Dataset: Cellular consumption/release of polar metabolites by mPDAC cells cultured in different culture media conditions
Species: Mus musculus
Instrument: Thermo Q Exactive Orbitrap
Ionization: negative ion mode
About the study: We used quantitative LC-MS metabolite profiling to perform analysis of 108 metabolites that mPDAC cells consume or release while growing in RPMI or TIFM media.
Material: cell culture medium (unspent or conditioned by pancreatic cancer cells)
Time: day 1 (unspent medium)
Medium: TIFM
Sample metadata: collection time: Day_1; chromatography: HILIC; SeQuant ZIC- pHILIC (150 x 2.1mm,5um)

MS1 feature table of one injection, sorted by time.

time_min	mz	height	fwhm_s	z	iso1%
11.59	105.003	2.5e4	62	-	-
11.59	284.025	2.4e4	5	-	-
11.59	290.960	2.3e4	10	-	-
11.61	355.013	1.0e5	13	-	-
11.61	428.881	3.8e4	10	-	-
11.61	412.029	3.8e4	12	-	-
11.61	238.987	2.0e4	30	-	-
11.63	272.926	2.2e5	18	-	-
11.63	361.010	7.1e4	16	-	-
11.63	256.912	4.3e4	16	-	-
11.63	350.928	2.4e4	7	-	-
11.63	198.994	2.2e4	8	-	-
11.65	350.903	1.4e5	15	-	-
11.65	392.946	1.3e5	27	-	-
11.65	236.904	9.4e4	19	-	-
11.65	368.915	4.2e4	12	-	-
11.65	358.890	3.8e4	24	-	-
11.65	256.919	3.1e4	17	-	-
11.65	335.104	2.5e4	24	-	-
11.67	332.893	1.6e5	15	1	15
11.67	313.972	1.3e5	24	-	-
11.67	392.860	7.9e4	15	-	-
11.67	374.850	7.5e4	11	-	-
11.67	255.915	7.3e4	16	-	-
11.67	394.934	6.7e4	17	-	-
11.67	318.982	6.1e4	24	-	-
11.67	283.032	5.9e4	16	-	-
11.67	156.937	2.7e4	13	-	-
11.67	181.046	2.6e4	17	-	-
11.67	434.817	2.1e4	11	-	-
11.67	352.852	2.0e4	15	-	-
11.69	565.053	1.1e5	15	-	-
11.69	410.870	9.5e4	16	1	24
11.69	274.874	5.0e4	23	-	-
11.69	254.930	3.3e4	24	-	-
11.69	402.998	2.8e4	7	-	-
11.69	470.838	2.2e4	19	-	-
11.71	175.948	7.7e4	39	-	-
11.71	94.978	3.6e4	11	-	-
11.71	238.912	2.8e4	18	-	-
